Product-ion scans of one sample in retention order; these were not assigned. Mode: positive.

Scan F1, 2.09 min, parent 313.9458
[123.1254,4] | [150.0464,6] | [267.9641,13] | [269.0227,4] | [269.9786,100] | [271.0268,14] | [280.0794,3] | [284.0139,5] | [285.8734,3] | [294.0377,10] | [294.9883,9] | [296.0283,5] | [296.3717,10] | [296.9647,4]

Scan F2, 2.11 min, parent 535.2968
[239.0923,12] | [339.9669,35] | [365.9368,11] | [368.1090,10] | [383.0099,27] | [384.0158,100] | [384.9417,25] | [386.0486,17] | [407.9769,14] | [418.1138,10] | [463.1479,21] | [474.0478,13] | [518.1749,14] | [519.0218,22]

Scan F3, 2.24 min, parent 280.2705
[153.0159,15] | [168.0440,5] | [180.0568,100] | [182.0844,13] | [214.1109,5] | [220.0351,7] | [248.0491,8] | [250.0710,7] | [252.1640,6] | [260.0146,11] | [261.0278,9] | [262.0440,15] | [263.1152,8] | [264.9797,8]

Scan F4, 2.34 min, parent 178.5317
[117.0217,5] | [129.9575,8] | [134.0215,30] | [149.9608,69] | [150.1319,9] | [158.9459,100] | [160.0858,61] | [162.0839,8] | [176.9288,8]

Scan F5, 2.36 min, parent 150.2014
[131.0627,100] | [139.6155,10] | [146.2718,18]

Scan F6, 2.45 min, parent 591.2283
[393.9373,48] | [394.9618,55] | [395.9641,19] | [411.0285,19] | [411.9856,47] | [412.9951,100] | [413.9587,36] | [432.9572,16] | [433.7227,14] | [435.0447,12] | [454.1037,21] | [454.7447,17] | [474.9363,14] | [475.8196,17]

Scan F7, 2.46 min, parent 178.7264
[113.1156,4] | [135.0845,3] | [141.0531,10] | [148.8662,9] | [150.0317,29] | [158.9047,88] | [160.0923,100] | [172.1152,3]

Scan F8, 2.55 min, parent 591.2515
[393.9373,57] | [394.9271,100] | [411.0257,43] | [412.0105,60] | [412.9683,75] | [413.9799,28] | [432.8406,24] | [453.6739,18] | [454.3386,17] | [455.5209,17] | [475.4875,66] | [475.8523,36] | [529.9639,44] | [573.0074,17]

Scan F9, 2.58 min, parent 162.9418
[119.1154,81] | [143.0518,100] | [145.9905,77] | [161.0847,77]

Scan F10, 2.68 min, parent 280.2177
[120.0479,6] | [152.9765,11] | [180.0242,100] | [182.0396,14] | [190.1254,6] | [218.9472,6] | [230.0293,9] | [244.0461,7] | [248.1084,9] | [260.0709,7] | [261.1052,19] | [261.9911,11] | [262.9714,16] | [264.8976,9]

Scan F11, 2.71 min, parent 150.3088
[128.8657,3] | [129.8968,14] | [130.9645,100] | [132.9269,3] | [136.8824,16]

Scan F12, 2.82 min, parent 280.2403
[153.0390,9] | [167.9450,7] | [180.0345,100] | [181.0645,7] | [182.0210,14] | [218.9555,7] | [251.9904,11] | [257.8284,10] | [260.0178,16] | [261.0618,12] | [262.0897,16] | [262.9702,28] | [263.9148,12] | [276.7261,6]

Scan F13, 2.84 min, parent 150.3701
[129.9594,5] | [130.9174,100] | [132.1160,5]

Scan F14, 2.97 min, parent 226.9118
[139.1122,7] | [147.0439,7] | [150.9285,10] | [161.9907,9] | [163.0290,8] | [165.0076,14] | [167.0506,100] | [168.0784,8] | [177.0388,13] | [183.0314,77] | [188.9688,7] | [207.0396,59] | [208.9993,32] | [209.2273,8]

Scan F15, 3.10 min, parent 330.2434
[134.0710,26] | [152.0547,100] | [177.0111,38] | [179.0567,13] | [202.1505,13] | [204.0191,77] | [236.0825,10] | [283.0306,9] | [283.9839,8] | [286.9886,8] | [310.0124,33] | [311.0889,39] | [312.0659,62] | [313.0606,57]

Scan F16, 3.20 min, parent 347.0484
[285.0198,3] | [301.0115,5] | [303.0058,27] | [304.0291,3] | [313.1921,2] | [327.2069,4] | [328.0231,5] | [329.0101,100] | [330.0162,17]

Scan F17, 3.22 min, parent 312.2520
[117.0825,4] | [145.0464,71] | [146.0247,4] | [175.0676,6] | [176.0199,4] | [177.0446,100] | [178.0223,9] | [188.0185,58] | [206.0245,3] | [281.9668,4] | [292.0971,4] | [293.0593,4] | [294.0563,3] | [295.0377,3]

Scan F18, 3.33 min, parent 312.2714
[117.0145,9] | [145.0031,60] | [166.9371,8] | [175.0331,8] | [177.0207,100] | [187.9978,40] | [267.9293,11] | [269.9454,7] | [280.9927,9] | [283.0357,12] | [292.1132,10] | [293.1013,20] | [294.0756,28] | [295.9373,10]

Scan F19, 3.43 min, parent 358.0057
[270.0026,36] | [270.9934,5] | [294.0009,7] | [295.9734,100] | [296.9913,12] | [313.9508,9] | [315.9297,3] | [321.0481,3] | [338.0956,7] | [339.0745,12] | [339.9868,9] | [341.0126,12] | [341.3733,4] | [341.7734,3]

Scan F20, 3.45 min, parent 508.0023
[374.0030,23] | [402.0410,28] | [445.9597,44] | [447.0243,24] | [462.0444,25] | [463.0765,21] | [463.9969,27] | [470.1664,23] | [475.1567,23] | [477.1875,18] | [488.1096,71] | [489.1778,61] | [490.0198,100] | [491.0613,97]

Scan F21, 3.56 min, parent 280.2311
[120.0226,35] | [180.0556,100] | [182.0854,15] | [219.9725,9] | [230.0704,10] | [232.9660,10] | [233.1365,12] | [234.0593,18] | [248.0771,10] | [250.0438,11] | [260.0509,35] | [261.0255,28] | [262.1781,36] | [262.9982,14]

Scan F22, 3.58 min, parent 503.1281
[337.0803,25] | [338.1221,52] | [371.0667,27] | [441.2044,25] | [442.0616,38] | [457.0853,27] | [458.0008,33] | [460.0183,25] | [466.1037,32] | [471.1111,40] | [483.1104,54] | [484.0650,100] | [485.1177,76] | [486.1168,81]

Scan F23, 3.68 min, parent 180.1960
[152.1962,100] | [152.8035,55]

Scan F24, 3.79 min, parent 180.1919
[110.9901,3] | [117.0215,5] | [117.9905,7] | [120.9915,7] | [152.1054,54] | [159.9353,12] | [160.1413,16] | [161.0530,6] | [162.0505,100]

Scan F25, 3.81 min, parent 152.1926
[110.2090,100] | [132.0412,21] | [134.9281,57]

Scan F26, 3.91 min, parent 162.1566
[128.9906,62] | [134.0838,81] | [152.8968,100] | [159.9565,41]

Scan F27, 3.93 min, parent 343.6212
[176.9593,8] | [213.0143,34] | [241.0116,9] | [269.0389,51] | [270.0177,8] | [283.0104,17] | [295.0494,10] | [301.0965,9] | [312.0105,8] | [313.0666,11] | [324.0656,35] | [325.0756,100] | [326.0723,93] | [327.0235,9]

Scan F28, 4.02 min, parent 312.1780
[117.0644,7] | [118.0755,2] | [145.0524,68] | [146.0240,8] | [175.0381,5] | [176.0244,4] | [177.0349,100] | [178.0149,8] | [188.0252,49] | [188.9531,4] | [293.0768,2]

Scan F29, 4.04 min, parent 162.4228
[120.0526,100] | [121.0215,5] | [133.0215,6] | [144.1069,5]

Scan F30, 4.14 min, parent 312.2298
[145.0153,47] | [177.0420,100] | [181.1178,6] | [187.9872,47] | [207.0936,8] | [220.1243,6] | [239.0341,6] | [267.0739,8] | [278.0557,8] | [280.0031,6] | [292.0815,25] | [293.0824,23] | [294.0792,31] | [295.0587,13]

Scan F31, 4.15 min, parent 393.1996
[216.0363,41] | [217.0403,9] | [267.1141,6] | [300.0566,100] | [301.1009,19] | [303.1139,5] | [333.0936,8] | [334.1343,5] | [343.1115,12] | [361.0638,35] | [362.0621,11] | [374.1042,11] | [375.0833,69] | [376.1016,20]

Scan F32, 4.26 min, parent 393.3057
[216.0122,21] | [268.0979,15] | [273.0624,35] | [300.0528,75] | [330.1101,14] | [348.1177,22] | [348.9705,18] | [360.1354,20] | [361.1334,34] | [373.1549,14] | [374.0942,98] | [375.0778,100] | [376.0433,51] | [377.0870,13]

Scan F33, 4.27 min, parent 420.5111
[290.0242,8] | [303.0545,12] | [331.1013,9] | [332.1188,35] | [333.1091,11] | [334.0466,100] | [335.0356,14] | [336.0311,36] | [347.0262,18] | [349.0871,11] | [375.0703,12] | [376.0794,57] | [377.0843,15] | [378.0812,18]

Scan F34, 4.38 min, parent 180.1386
[120.0834,20] | [135.9591,9] | [149.9592,27] | [152.0385,100] | [153.0531,35] | [161.8969,13] | [162.1258,8] | [165.0219,30]

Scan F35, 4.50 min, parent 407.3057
[204.0417,2] | [216.0556,34] | [217.0404,4] | [300.0829,100] | [301.0853,21] | [347.0981,7] | [357.0669,8] | [358.1105,3] | [361.0916,33] | [362.0754,7] | [375.1205,2] | [388.0363,3] | [389.0997,33] | [390.1281,8]

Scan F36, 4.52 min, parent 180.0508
[132.0529,19] | [132.9902,42] | [150.0440,36] | [152.0586,70] | [159.8342,14] | [160.1028,70] | [162.0736,100] | [162.9587,27]

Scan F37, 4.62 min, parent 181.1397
[109.0457,10] | [110.8649,4] | [135.0648,21] | [137.0868,100] | [151.0841,5] | [163.0327,57]

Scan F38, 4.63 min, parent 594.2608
[236.0184,5] | [250.9086,54] | [252.0157,9] | [351.9931,7] | [369.9849,8] | [396.0779,6] | [413.0433,11] | [414.0204,100] | [415.0679,18] | [431.9268,11] | [560.8103,5] | [575.0884,8] | [575.9355,6] | [577.0433,8]

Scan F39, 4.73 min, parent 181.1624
[107.0149,21] | [109.1003,12] | [121.0029,24] | [124.9834,5] | [135.0267,54] | [136.0461,5] | [137.0591,100] | [151.0366,10] | [152.9904,4] | [163.0214,51] | [164.1101,6]

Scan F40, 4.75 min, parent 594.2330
[412.0626,19] | [413.0786,46] | [414.0729,23] | [415.0231,27] | [457.1920,14] | [465.0905,13] | [553.0683,14] | [558.0651,14] | [559.1648,17] | [574.2822,27] | [575.1134,100] | [576.0876,65] | [577.0919,55] | [577.9633,12]

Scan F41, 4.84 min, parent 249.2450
[131.1453,42] | [145.0105,23] | [159.0603,89] | [161.0791,64] | [163.9831,31] | [187.0492,100] | [189.0370,86] | [203.1143,26] | [204.0700,46] | [204.9801,37] | [221.0567,29] | [229.0509,39] | [230.0852,62] | [231.1256,36]

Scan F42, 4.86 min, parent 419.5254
[218.1131,5] | [249.0873,65] | [257.9478,5] | [323.0988,5] | [355.0356,5] | [371.1033,10] | [374.0821,6] | [382.0254,7] | [384.0449,6] | [387.0763,13] | [400.1183,20] | [401.0934,100] | [402.1266,42] | [403.1227,15]

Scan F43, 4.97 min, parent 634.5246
[313.0845,8] | [461.0823,10] | [481.1598,32] | [482.2632,9] | [503.0092,8] | [504.0539,8] | [588.9891,8] | [600.0030,8] | [604.0801,14] | [614.7490,8] | [615.1147,29] | [616.1539,100] | [617.1373,45] | [618.2169,23]

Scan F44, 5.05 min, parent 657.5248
[486.1322,7] | [487.1509,2] | [504.1015,5] | [621.1290,9] | [622.1505,10] | [639.1839,100] | [640.1551,31] | [641.1840,3]

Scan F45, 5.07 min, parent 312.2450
[137.0215,27] | [145.0200,100] | [162.0423,16] | [176.0284,36] | [177.0124,96] | [178.0856,15] | [188.1056,17] | [217.9134,17] | [247.9227,44] | [267.9377,23] | [280.0101,14] | [292.0115,21] | [295.0901,22] | [296.0120,17]

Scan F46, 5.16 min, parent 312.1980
[137.0478,22] | [145.0157,100] | [162.0266,18] | [165.0115,32] | [177.0276,50] | [178.0462,21] | [188.0291,37] | [218.0293,21] | [266.0536,31] | [283.0367,18] | [292.0537,63] | [293.0195,48] | [294.0258,26] | [295.0743,20]

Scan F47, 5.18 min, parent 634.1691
[297.1466,5] | [357.1216,27] | [358.0852,6] | [476.1489,6] | [477.1652,6] | [481.1212,100] | [482.1455,23] | [498.0768,9] | [503.1447,5] | [504.1106,43] | [505.0839,9] | [615.0789,7] | [616.1626,34] | [617.1593,21]

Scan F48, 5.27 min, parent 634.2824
[357.1160,21] | [373.1356,11] | [380.0984,31] | [477.2524,10] | [481.1268,100] | [482.1610,27] | [497.1135,19] | [498.0273,11] | [503.1463,15] | [504.1104,51] | [615.1009,18] | [616.1545,41] | [617.1053,26] | [618.1664,9]

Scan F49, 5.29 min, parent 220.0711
[118.9979,15] | [121.1157,14] | [144.1349,16] | [159.0892,22] | [161.0910,38] | [163.0454,17] | [172.0727,15] | [173.1671,23] | [174.0891,21] | [189.0311,13] | [191.0056,20] | [193.1411,34] | [200.0620,52] | [201.1084,100]

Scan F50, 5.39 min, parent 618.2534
[323.0188,2] | [365.0348,2] | [453.1826,11] | [454.1536,4] | [481.1519,77] | [482.1534,18] | [488.1268,100] | [489.1144,29] | [490.0785,6] | [602.1358,2]

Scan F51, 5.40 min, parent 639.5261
[270.0679,24] | [336.0449,13] | [354.1953,9] | [443.1739,10] | [461.1588,30] | [486.0960,38] | [488.1138,11] | [502.1122,9] | [503.1456,22] | [504.0987,19] | [620.1473,47] | [621.1221,100] | [622.1722,52] | [623.1724,19]

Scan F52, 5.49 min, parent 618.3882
[256.0833,3] | [297.0792,5] | [298.1173,12] | [299.0546,3] | [315.0984,6] | [357.1219,30] | [358.1406,7] | [364.0589,4] | [453.2259,3] | [460.1131,4] | [481.1543,100] | [482.1732,20] | [488.1337,62] | [489.1319,14]

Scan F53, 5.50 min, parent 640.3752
[461.1392,20] | [468.1159,12] | [486.1193,22] | [488.1497,65] | [502.1250,17] | [503.1453,33] | [504.1344,14] | [510.1324,12] | [620.1889,15] | [621.1709,51] | [622.1790,70] | [623.1634,100] | [624.1104,20] | [625.1678,13]

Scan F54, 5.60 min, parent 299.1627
[135.1463,7] | [136.9989,9] | [180.0155,44] | [211.0106,7] | [215.1198,8] | [229.0506,35] | [239.0893,7] | [257.0090,11] | [262.1144,7] | [271.1594,7] | [279.3072,8] | [280.0607,100] | [281.0246,63] | [281.9762,8]

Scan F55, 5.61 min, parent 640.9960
[460.1505,7] | [461.1785,3] | [486.1197,21] | [487.0970,9] | [488.1403,15] | [489.1111,7] | [504.0659,4] | [621.1766,8] | [622.0607,3] | [622.2040,2] | [623.1679,100] | [624.1147,24]

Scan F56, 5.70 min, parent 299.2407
[139.0682,4] | [180.0388,40] | [239.0162,5] | [240.1504,5] | [252.0794,4] | [253.0458,7] | [254.0667,16] | [266.0542,6] | [270.0768,4] | [274.9206,26] | [279.1366,23] | [280.0540,100] | [281.0316,21] | [282.0948,34]

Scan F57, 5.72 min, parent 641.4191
[351.1470,3] | [461.0905,4] | [486.1517,6] | [487.1017,11] | [488.1329,27] | [489.0820,14] | [503.1588,3] | [504.1493,10] | [505.1619,2] | [622.1346,12] | [623.1563,100] | [624.1384,34] | [625.1304,7]

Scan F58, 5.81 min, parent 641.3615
[327.0855,3] | [462.1782,3] | [486.0851,3] | [487.0951,3] | [488.1324,10] | [489.1771,3] | [503.2170,3] | [504.1457,7] | [510.2338,3] | [608.0890,4] | [622.1406,25] | [623.1459,100] | [624.1322,33] | [625.1096,7]

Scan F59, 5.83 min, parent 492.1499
[325.0022,18] | [337.0353,45] | [338.0655,25] | [355.0332,25] | [356.1311,17] | [446.1044,17] | [447.1454,18] | [460.1577,22] | [461.1203,18] | [472.1286,43] | [473.1496,68] | [474.1230,100] | [475.1444,65] | [476.1519,28]

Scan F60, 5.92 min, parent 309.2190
[108.1317,5] | [186.1468,3] | [223.0651,5] | [248.9908,3] | [263.0684,16] | [264.0135,5] | [266.0113,5] | [273.0419,3] | [281.0309,100] | [282.0424,12] | [289.0457,5] | [290.2029,8] | [291.0069,9] | [291.2697,4]

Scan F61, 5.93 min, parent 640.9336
[380.1447,7] | [460.2241,12] | [476.1609,9] | [477.1428,6] | [486.0883,15] | [487.1196,9] | [488.1434,100] | [489.1451,24] | [504.1018,57] | [505.1236,20] | [621.1945,26] | [622.1417,13] | [623.1448,66] | [624.1609,28]

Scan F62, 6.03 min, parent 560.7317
[326.2718,2] | [366.1653,5] | [380.2818,13] | [398.3027,100] | [399.3304,31] | [400.2574,2]

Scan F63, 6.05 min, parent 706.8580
[380.3900,8] | [398.3198,35] | [399.3046,8] | [560.3444,100] | [561.3632,34] | [562.3558,9]

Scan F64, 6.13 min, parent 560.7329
[380.3279,10] | [381.3121,3] | [398.3080,100] | [399.3024,22] | [400.2998,4]

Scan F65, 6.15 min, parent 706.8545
[366.2187,3] | [380.2795,4] | [398.3331,30] | [399.3292,9] | [560.3777,100] | [561.4058,36] | [562.3876,5] | [563.4675,2]

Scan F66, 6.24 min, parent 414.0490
[126.0682,3] | [133.1407,2] | [367.0739,2] | [369.1386,2] | [382.4492,2] | [386.0801,2] | [387.1275,3] | [390.2000,2] | [394.1679,7] | [395.0772,7] | [396.3204,100] | [397.2694,30] | [397.9508,2] | [412.3171,33]

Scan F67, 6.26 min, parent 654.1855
[219.9940,18] | [488.0878,23] | [518.1636,29] | [609.1200,24] | [611.1492,24] | [617.1528,21] | [619.1064,23] | [620.0886,27] | [623.0995,38] | [634.1364,59] | [635.1225,100] | [636.1169,51] | [637.0974,100] | [638.0796,26]

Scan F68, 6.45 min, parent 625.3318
[364.0558,4] | [460.1394,5] | [461.1660,3] | [462.1699,7] | [488.1526,100] | [489.1370,30] | [490.1552,4] | [494.0226,13] | [495.0247,6] | [594.1105,3] | [606.0321,13] | [606.9978,7] | [607.1398,3] | [608.1697,6]

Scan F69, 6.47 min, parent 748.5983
[398.3278,33] | [407.0238,22] | [426.3309,16] | [560.3498,100] | [561.3579,24] | [588.3335,86] | [589.4006,31] | [590.3755,10] | [602.3519,27] | [618.3946,12] | [688.4023,67] | [689.4566,24] | [729.1793,36] | [731.0068,15]

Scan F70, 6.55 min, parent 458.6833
[238.0285,7] | [256.0558,11] | [256.9915,20] | [257.9191,7] | [275.3100,6] | [396.1407,21] | [397.0613,6] | [414.1435,18] | [415.0954,6] | [422.1653,100] | [423.1537,23] | [440.1903,26] | [441.1669,27] | [442.1965,8]

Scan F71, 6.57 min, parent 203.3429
[105.0647,24] | [119.1336,26] | [133.1216,33] | [145.0802,100] | [146.1090,17] | [147.0753,67] | [158.9817,20] | [161.0781,42] | [167.0843,26] | [173.0970,21] | [175.0727,38] | [183.1884,32] | [185.0148,61] | [186.1779,24]

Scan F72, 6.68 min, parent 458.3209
[157.0057,19] | [173.0277,25] | [175.0007,16] | [254.0729,28] | [273.0819,53] | [274.0391,56] | [275.0164,100] | [276.0212,34] | [277.0623,53] | [277.9419,16] | [279.2505,14] | [420.1449,40] | [438.1362,55] | [439.1454,22]

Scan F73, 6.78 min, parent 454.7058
[253.9991,46] | [256.0221,11] | [273.0388,27] | [381.0806,13] | [395.1924,16] | [396.1077,17] | [418.1313,60] | [419.2238,34] | [434.1762,14] | [435.1061,40] | [436.1004,100] | [436.4062,13] | [437.1046,59] | [438.1837,35]

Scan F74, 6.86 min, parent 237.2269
[149.0029,3] | [152.1434,5] | [175.1042,2] | [177.1042,2] | [179.1512,3] | [180.0786,40] | [180.9980,4] | [189.0940,3] | [191.0974,100] | [201.1168,2] | [217.0029,3] | [218.0486,5] | [219.1148,13]

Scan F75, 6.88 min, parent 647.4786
[500.3192,9] | [557.2788,18] | [558.2996,9] | [575.3276,10] | [585.1793,12] | [601.3879,17] | [602.3242,9] | [603.2883,100] | [604.2737,31] | [605.2818,8] | [619.3190,22] | [628.1097,8] | [629.3019,74] | [630.2829,36]

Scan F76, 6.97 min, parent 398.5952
[145.1276,75] | [157.0367,62] | [163.1080,25] | [169.1354,43] | [197.1317,70] | [199.1169,25] | [211.1174,29] | [253.2315,91] | [312.2405,27] | [327.2943,100] | [328.2194,35] | [380.3075,67] | [382.2447,40] | [383.2660,70]

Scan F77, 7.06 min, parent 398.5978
[145.0535,16] | [147.1604,16] | [157.1383,79] | [159.0129,40] | [169.0923,20] | [183.0365,20] | [185.1595,15] | [225.0921,19] | [253.1911,39] | [326.3220,25] | [327.2398,100] | [380.2536,25] | [382.2003,42] | [383.2762,42]

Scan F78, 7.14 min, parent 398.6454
[121.0937,25] | [141.9686,32] | [145.0737,39] | [146.9805,32] | [155.1336,39] | [157.0970,72] | [159.1447,72] | [161.0686,33] | [183.0734,54] | [203.1153,31] | [253.1497,100] | [327.2511,53] | [382.2321,72] | [383.3225,80]

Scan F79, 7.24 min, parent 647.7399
[500.3382,6] | [557.2959,16] | [558.3544,7] | [575.2838,12] | [585.2672,13] | [601.3408,10] | [602.2964,6] | [603.2823,100] | [604.2726,31] | [611.2762,9] | [619.3092,16] | [628.0860,7] | [629.2773,66] | [630.2779,30]

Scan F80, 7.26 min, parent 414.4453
[126.0891,9] | [157.0405,7] | [227.0843,10] | [253.1996,22] | [271.1704,15] | [355.0243,15] | [368.1204,7] | [375.2395,11] | [377.2740,9] | [395.1443,24] | [396.2953,100] | [397.2502,46] | [398.1973,7] | [412.2239,8]

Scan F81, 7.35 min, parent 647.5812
[500.3192,15] | [557.3448,26] | [575.3259,12] | [585.2823,12] | [601.3777,15] | [603.2646,100] | [604.1783,23] | [611.1470,14] | [612.2355,18] | [619.2681,15] | [628.0572,31] | [629.3136,86] | [630.1967,32] | [631.0085,15]

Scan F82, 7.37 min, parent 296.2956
[122.8345,6] | [161.0294,5] | [172.0236,9] | [186.0717,5] | [194.1026,5] | [249.1897,6] | [259.1572,11] | [260.1821,7] | [261.0559,9] | [268.1369,14] | [276.1066,9] | [277.1268,69] | [278.1883,100] | [279.2749,22]

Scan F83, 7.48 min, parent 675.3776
[528.3466,17] | [585.3834,29] | [603.3736,14] | [604.3455,10] | [613.3515,23] | [629.3493,31] | [630.3411,13] | [631.3764,100] | [632.3104,27] | [633.3116,8] | [647.4198,14] | [656.1981,12] | [657.3109,91] | [658.3584,31]

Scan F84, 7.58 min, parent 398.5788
[145.0774,23] | [150.1068,12] | [157.1183,18] | [159.0851,19] | [225.1402,18] | [253.1029,14] | [327.2189,26] | [328.2796,12] | [368.0711,13] | [379.0852,15] | [380.1961,36] | [381.0282,100] | [381.9824,23] | [383.2098,32]

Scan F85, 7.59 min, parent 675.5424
[402.0692,9] | [585.3668,24] | [586.3040,6] | [603.3685,7] | [613.3350,13] | [614.3575,6] | [629.3718,19] | [631.3346,100] | [632.3303,40] | [639.3563,10] | [647.3401,15] | [657.3508,82] | [658.3279,33] | [659.2527,6]

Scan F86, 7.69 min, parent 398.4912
[225.1194,33] | [253.1904,88] | [275.1574,27] | [285.9201,74] | [320.0161,26] | [327.3189,62] | [352.1921,25] | [353.0649,61] | [354.1951,30] | [379.1684,82] | [380.2071,100] | [381.1195,45] | [382.4688,44] | [383.2715,49]

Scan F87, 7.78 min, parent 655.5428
[523.2631,9] | [524.2714,5] | [537.1848,4] | [577.1671,4] | [578.2380,4] | [582.1982,9] | [583.2036,12] | [595.2447,15] | [596.2310,100] | [597.2321,39] | [598.2230,6] | [637.1965,40] | [638.2172,13] | [639.2061,3]

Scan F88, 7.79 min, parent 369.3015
[217.1995,4] | [219.1156,4] | [225.0949,5] | [309.2111,4] | [324.0247,12] | [332.0989,9] | [341.0142,100] | [342.0274,25] | [342.9555,4] | [349.1532,6] | [350.1391,13] | [350.2616,4] | [351.0924,7] | [352.1483,11]

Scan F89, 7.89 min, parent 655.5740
[523.2273,11] | [524.2203,11] | [537.2550,6] | [538.2588,6] | [582.1758,14] | [583.1487,10] | [595.2555,23] | [596.2204,100] | [597.2357,53] | [598.2391,10] | [636.2241,6] | [637.1822,46] | [638.1917,21] | [639.2022,5]

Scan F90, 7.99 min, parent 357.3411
[151.0310,100] | [168.0901,6] | [169.9825,6] | [199.1521,4] | [201.1196,4] | [226.0939,4] | [311.0527,4] | [314.1410,5] | [314.9793,6] | [330.2283,7] | [337.2697,7] | [338.1927,9] | [339.1097,18] | [340.1610,16]

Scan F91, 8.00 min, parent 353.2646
[243.2152,6] | [283.1183,5] | [293.1385,6] | [295.0618,4] | [308.1736,14] | [320.1425,5] | [323.0948,5] | [325.0180,100] | [325.9980,15] | [327.1075,6] | [333.1377,14] | [334.1652,36] | [335.0948,10] | [344.0771,7]

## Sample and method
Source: Fungi
Instrument: amaZon X
Preparation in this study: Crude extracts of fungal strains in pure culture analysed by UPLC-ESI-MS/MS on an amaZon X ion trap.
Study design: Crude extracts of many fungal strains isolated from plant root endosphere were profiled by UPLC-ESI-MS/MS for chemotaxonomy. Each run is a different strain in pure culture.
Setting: root endosphere isolate
Material: crude extract of pure fungal culture
Method: UPLC-ESI-MS/MS, amaZon X
Project: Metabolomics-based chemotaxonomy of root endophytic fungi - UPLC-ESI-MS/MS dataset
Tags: Endophytes, Fungi
Accession: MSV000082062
